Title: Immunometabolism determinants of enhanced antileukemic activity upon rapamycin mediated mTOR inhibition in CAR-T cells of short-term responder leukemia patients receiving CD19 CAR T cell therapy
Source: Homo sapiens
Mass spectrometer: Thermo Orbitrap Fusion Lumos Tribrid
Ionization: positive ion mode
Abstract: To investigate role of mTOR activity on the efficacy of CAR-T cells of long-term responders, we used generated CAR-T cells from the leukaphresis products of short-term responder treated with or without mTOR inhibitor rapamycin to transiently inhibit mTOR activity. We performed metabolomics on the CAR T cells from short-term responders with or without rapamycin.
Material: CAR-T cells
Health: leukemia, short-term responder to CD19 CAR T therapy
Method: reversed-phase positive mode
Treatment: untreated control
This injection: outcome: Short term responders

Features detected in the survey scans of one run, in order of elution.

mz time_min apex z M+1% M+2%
223.064 12.89 4.2e6 - - -
158.154 12.90 2.0e7 1 9 -
257.193 12.91 4.3e6 - - -
172.170 13.03 5.6e6 1 11 -
387.180 13.04 6.3e6 1 24 -
404.207 13.04 2.6e6 1 24 -
307.189 13.07 2.3e6 1 18 -
267.195 13.09 4.8e6 1 19 -
209.154 13.17 3.3e6 1 15 -
111.020 13.18 3.5e6 - - -
376.259 13.21 5.9e7 1 23 3
398.241 13.21 3.6e6 1 16 -
421.317 13.21 3.5e6 1 28 -
393.286 13.22 2.1e7 1 22 3
122.096 13.23 1.5e7 - - -
237.185 13.23 2.9e6 1 15 -
415.212 13.23 2.4e6 1 32 -
255.195 13.23 2.3e6 1 19 -
311.185 13.25 5.3e6 1 16 -
254.211 13.25 3.0e6 1 20 -
327.008 13.26 2.5e6 - - -
432.238 13.45 7.7e6 1 28 -
409.175 13.45 3.2e6 1 24 -
460.270 13.45 2.7e6 1 33 -
415.212 13.46 2.4e7 1 27 3
387.193 13.46 2.4e7 1 21 3
437.194 13.46 5.1e6 1 25 -
297.243 13.46 2.9e6 1 19 -
227.201 13.62 3.2e6 1 14 -
415.212 13.68 6.5e6 1 26 -
295.227 13.69 3.5e6 1 22 -
354.285 13.81 7.3e7 1 18 3
359.240 13.81 3.6e6 - - -
200.201 13.87 1.8e7 1 13 -
310.259 13.89 3.1e6 1 18 -
223.064 13.89 2.2e6 - - -
241.198 13.90 6.9e6 - - -
477.180 13.90 3.3e6 1 22 -
369.352 13.90 2.5e6 - - -
219.196 13.93 7.0e6 1 11 -
526.293 14.00 3.6e6 1 25 9
502.293 14.06 8.1e6 1 28 -
297.243 14.11 3.9e6 1 24 -
271.227 14.19 2.5e6 1 17 -
528.308 14.20 2.9e6 1 23 -
139.988 14.22 4.0e6 - - -
235.169 14.22 3.2e6 1 15 -
554.288 14.28 2.2e6 - - -
530.288 14.37 5.2e6 1 25 -
399.251 14.44 1.0e7 1 23 -
123.080 14.44 8.6e6 - - -
269.248 14.50 4.3e6 1 18 -
144.982 14.51 2.8e7 - - -
372.347 14.53 2.7e6 1 20 -
122.096 14.54 4.2e7 - - -
124.087 14.54 9.5e6 - - -
297.083 14.58 2.3e6 1 20 -
139.988 14.62 4.7e6 - - -
144.982 14.67 3.1e7 - - -
786.601 14.69 1.5e7 - - -
760.585 14.69 6.4e6 1 48 15
798.564 14.69 3.9e6 - - -
788.608 14.69 2.3e6 - - -
268.083 14.70 1.5e7 1 16 10
111.020 14.80 8.9e6 - - -
787.604 14.81 7.5e6 - - -
139.988 14.81 4.2e6 - - -
339.289 14.84 5.6e6 1 23 -
338.342 14.88 3.3e6 1 23 -
228.232 14.90 7.5e6 1 17 -
774.564 14.96 8.0e6 1 48 19
800.579 14.96 2.5e6 - - -
644.495 14.97 2.6e6 1 39 -
600.469 14.98 3.9e6 1 38 -
122.096 14.99 7.1e7 - - -
556.442 15.00 4.9e6 1 32 -
144.982 15.01 4.7e7 - - -
512.416 15.01 5.2e6 1 32 -
268.246 15.03 5.8e6 - - -
468.389 15.03 5.8e6 1 27 -
424.364 15.04 4.2e6 1 30 -
380.337 15.04 2.5e6 1 29 -
122.096 15.06 6.5e7 - - -
485.290 15.07 2.4e6 1 32 -
297.083 15.18 1.0e7 1 21 15
355.070 15.18 5.8e6 1 25 20
248.059 15.18 4.6e6 - - -
281.051 15.18 3.2e6 - - -
322.078 15.18 2.8e6 - - -
463.131 15.19 1.3e7 1 38 25
371.101 15.19 1.3e7 1 27 17
223.064 15.19 9.3e6 - - -
480.157 15.19 7.6e6 1 41 25
445.120 15.19 6.6e6 1 42 26
299.062 15.19 5.3e6 1 19 16
149.045 15.19 2.2e6 - - -
122.096 15.21 8.9e7 - - -
429.089 15.22 2.2e6 1 44 -
730.245 15.24 2.2e6 1 71 52
702.214 15.25 2.8e7 1 62 49
311.295 15.25 3.3e6 1 18 -
111.020 15.26 7.3e6 - - -
658.511 15.28 4.0e6 1 44 -
702.537 15.29 3.2e6 1 40 -
614.484 15.31 6.3e6 1 34 -
637.306 15.32 3.6e7 1 35 8
654.332 15.32 1.2e7 1 40 7
682.363 15.32 4.0e6 1 37 -
607.391 15.32 2.9e6 - - -
122.096 15.33 1.0e8 - - -
570.458 15.33 9.0e6 1 32 -
526.431 15.34 1.4e7 1 31 -
482.405 15.36 1.5e7 1 28 -
438.379 15.37 1.2e7 1 27 4
394.353 15.39 6.2e6 1 24 -
680.480 15.40 9.7e6 1 44 12
379.321 15.40 2.4e6 1 24 -
350.327 15.40 2.2e6 - - -
663.454 15.41 5.2e7 1 47 11
708.512 15.41 1.5e7 1 49 -
387.311 15.41 2.9e6 - - -
427.303 15.41 2.6e6 - - -
522.597 15.43 2.8e6 1 41 -
124.087 15.44 2.7e7 - - -
139.988 15.44 5.4e6 - - -
111.020 15.48 1.2e7 - - -
381.336 15.49 5.5e6 1 31 -
112.018 15.49 4.7e6 - - -
426.395 15.49 2.5e6 1 34 -
630.174 15.49 2.5e6 - - -
100.510 15.50 3.1e6 - - -
122.096 15.51 1.2e8 - - -
683.347 15.51 3.3e6 1 42 -
118.065 15.52 2.4e6 - - -
137.096 15.55 3.7e6 - - -
850.251 15.57 1.3e7 1 81 70
270.279 15.59 7.8e6 1 14 -
256.264 15.61 8.3e6 1 16 -
184.986 15.61 4.2e6 - - -
998.288 15.61 3.6e6 1 95 87
628.500 15.62 2.5e6 1 41 -
139.988 15.64 5.5e6 - - -
290.160 15.64 2.4e6 - - -
584.473 15.66 3.6e6 1 40 -
392.228 15.66 2.5e6 - - -
111.080 15.66 2.4e6 - - -
540.447 15.67 5.5e6 1 31 -
302.196 15.67 2.3e6 - - -
153.091 15.67 2.2e6 - - -
496.421 15.69 7.4e6 1 33 -
183.102 15.69 2.4e6 - - -
452.395 15.70 8.4e6 1 27 -
408.368 15.71 4.9e6 1 32 -
111.020 15.75 7.9e6 - - -
554.176 15.76 5.8e7 1 50 33
371.101 15.76 5.0e7 1 30 19
355.070 15.76 1.8e7 1 25 16
223.064 15.76 7.6e6 - - -
582.207 15.76 5.8e6 1 50 37
537.149 15.76 4.9e6 1 47 32
248.059 15.76 4.5e6 - - -
519.139 15.76 4.0e6 1 46 28
559.131 15.76 2.2e6 1 40 -
550.628 15.77 1.1e7 1 48 9
445.120 15.77 2.3e6 - - -
123.080 15.80 1.4e7 - - -
362.217 15.82 2.8e6 - - -
350.217 15.82 2.2e6 - - -
124.087 15.84 3.5e7 - - -
352.233 15.84 4.0e6 - - -
111.020 15.85 6.1e6 - - -
376.233 15.85 3.0e6 - - -
647.422 15.85 3.0e6 - - -
408.259 15.85 2.2e6 - - -
404.264 15.86 2.5e6 - - -
122.096 15.90 1.4e8 1 9 -
683.347 15.90 2.3e6 1 46 -
346.222 15.92 3.3e6 - - -
202.217 15.95 3.6e6 - - -
459.266 15.95 2.7e6 1 45 -
353.341 15.95 2.2e6 - - -
704.193 15.96 2.6e6 - - -
364.233 15.96 4.3e6 - - -
924.270 15.97 9.9e6 1 84 74
420.259 15.97 2.5e6 - - -
334.223 15.98 2.4e6 - - -
455.335 16.05 3.3e6 1 28 -
318.191 16.06 4.1e6 - - -
139.075 16.06 2.6e6 - - -
121.101 16.09 2.6e6 - - -
118.123 16.10 2.5e6 - - -
324.202 16.11 2.2e6 - - -
138.091 16.12 3.0e7 - - -
169.086 16.12 3.3e6 - - -
130.159 16.12 2.5e6 - - -
380.228 16.12 2.5e6 - - -
320.207 16.13 2.6e6 - - -
179.107 16.13 2.6e6 - - -
274.165 16.14 2.4e6 - - -
423.384 16.17 4.5e6 1 30 -
336.202 16.19 3.9e6 - - -
144.982 16.21 8.9e7 1 4 43
121.966 16.21 4.0e6 - - -
103.955 16.21 3.1e6 - - -
645.467 16.23 2.7e6 2 62 -
623.453 16.26 3.8e6 2 59 -
601.440 16.27 5.2e6 2 59 -
579.427 16.29 4.5e6 2 68 -
557.413 16.30 3.8e6 2 75 -
535.400 16.31 2.9e6 2 51 -
124.087 16.32 2.0e7 - - -
355.070 16.36 1.1e7 1 26 21
429.089 16.36 3.0e6 1 44 24
628.195 16.37 7.6e7 1 60 41
371.101 16.37 1.5e7 1 33 17
445.120 16.37 5.9e6 1 33 24
223.064 16.37 4.4e6 - - -
656.226 16.37 4.2e6 1 55 35
248.059 16.37 3.7e6 - - -
633.150 16.37 2.6e6 1 56 39
537.535 16.43 3.7e6 1 43 -
122.096 16.47 1.2e8 - - -
1147.324 16.47 2.2e6 - - -
138.091 16.52 2.7e7 - - -
1148.322 16.57 2.4e6 - - -
665.432 16.58 5.1e6 1 44 16
247.167 16.58 4.3e6 - - -
367.173 16.59 2.7e6 - - -
409.220 16.59 2.2e6 - - -
124.087 16.60 1.8e7 - - -
369.188 16.62 4.7e6 1 21 -
351.178 16.63 2.8e6 - - -
457.241 16.63 2.2e6 - - -
441.210 16.64 2.4e6 - - -
122.096 16.65 1.1e8 1 0 -
123.080 16.65 1.2e7 - - -
313.163 16.65 4.6e6 1 21 -
1073.306 16.65 2.4e6 1 88 67
443.225 16.66 3.6e6 - - -
329.157 16.67 1.1e7 - - -
427.230 16.68 2.6e6 - - -
385.183 16.69 4.5e6 - - -
295.152 16.69 3.7e6 - - -
323.147 16.69 2.8e6 - - -
383.204 16.69 2.6e6 - - -
337.162 16.69 2.3e6 - - -
341.157 16.71 4.3e6 1 20 -
1072.305 16.71 2.6e6 - - -
393.298 16.72 4.5e6 1 26 -
425.215 16.72 3.3e6 - - -
381.188 16.72 3.1e6 - - -
355.173 16.72 2.3e6 - - -
353.157 16.72 2.3e6 - - -
459.220 16.73 2.8e6 - - -
415.194 16.73 2.3e6 - - -
387.199 16.74 3.3e6 - - -
399.199 16.74 3.2e6 - - -
397.183 16.74 2.7e6 - - -
808.582 16.74 2.6e6 - - -
123.100 16.75 7.1e6 - - -
343.173 16.75 3.0e6 - - -
455.225 16.76 2.6e6 1 25 -
144.982 16.79 4.1e7 - - -
403.194 16.79 3.3e6 - - -
138.091 16.79 3.2e7 - - -
786.600 16.79 1.1e7 - - -
325.163 16.79 3.1e6 - - -
439.230 16.79 2.3e6 - - -
311.147 16.82 5.0e6 - - -
776.232 16.82 2.0e7 1 74 58
123.100 16.82 5.8e6 - - -
269.137 16.82 2.3e6 - - -
123.080 16.84 8.3e6 - - -
139.095 16.84 2.8e6 - - -
345.131 16.84 2.2e6 - - -
152.071 16.85 1.1e7 1 8 -
118.086 16.90 3.9e6 - - -
140.996 16.92 3.3e6 - - -
291.890 16.92 2.8e6 - - -
111.020 16.93 3.9e7 - - -
139.988 16.93 2.4e7 1 4 36
184.986 16.93 1.8e7 1 6 41
112.018 16.93 1.6e7 - - -
100.510 16.93 1.1e7 - - -
111.522 16.93 3.4e6 - - -
151.035 16.93 3.1e6 - - -
113.017 16.93 2.7e6 - - -
143.959 16.93 2.2e6 - - -
167.013 16.97 6.0e6 1 6 -
102.034 16.97 5.9e6 - - -
125.986 16.97 5.3e6 - - -
273.917 16.97 2.2e6 - - -
787.604 17.00 5.4e6 - - -
760.584 17.00 3.5e6 1 54 -
800.579 17.00 2.9e6 1 43 -
774.564 17.00 2.7e6 - - -
123.080 17.06 3.8e6 - - -
112.018 17.10 5.4e6 - - -
122.096 17.36 9.8e6 - - -
138.091 17.36 4.7e6 - - -
138.091 17.55 3.1e6 - - -
144.982 17.59 5.8e6 - - -
158.961 17.63 1.3e7 - - -
158.961 17.73 1.7e7 - - -
122.096 17.76 5.8e6 - - -
128.951 17.76 2.7e6 - - -
154.990 17.78 3.1e6 - - -
158.961 17.82 2.0e7 - - -
144.982 17.85 4.6e6 - - -
128.951 17.90 3.0e6 - - -
158.961 17.91 2.1e7 - - -
144.982 17.94 3.9e6 - - -
158.961 18.00 2.2e7 - - -
158.961 18.12 2.4e7 - - -
144.982 18.13 3.9e6 - - -
122.096 18.15 3.8e6 - - -
199.988 18.15 3.2e6 - - -
158.961 18.24 2.7e7 - - -
169.977 18.24 5.4e6 - - -
128.951 18.24 3.8e6 - - -
137.987 18.24 2.6e6 1 5 -
144.982 18.26 4.0e6 - - -
141.959 18.43 2.2e6 - - -
158.961 18.47 2.7e7 - - -
122.096 18.52 2.7e6 - - -
144.982 18.60 2.9e6 - - -
158.961 18.62 2.5e7 - - -
141.959 18.64 2.2e6 - - -
144.982 18.75 3.2e6 - - -
158.961 18.91 2.2e7 - - -
144.982 18.92 2.6e6 - - -
128.951 18.97 2.8e6 - - -
139.982 19.01 2.4e6 - - -
144.982 19.07 2.8e6 - - -
139.982 19.11 2.5e6 - - -
139.982 19.20 2.8e6 - - -
158.961 19.21 1.9e7 - - -
141.959 19.21 2.2e6 - - -
158.961 19.32 1.9e7 - - -
128.951 19.39 2.4e6 - - -
158.961 19.46 1.7e7 - - -
158.961 19.53 1.7e7 - - -
139.982 19.58 3.2e6 - - -
158.961 19.62 1.6e7 - - -
139.982 19.65 3.2e6 - - -
139.982 19.72 3.4e6 - - -
158.961 19.78 1.5e7 - - -
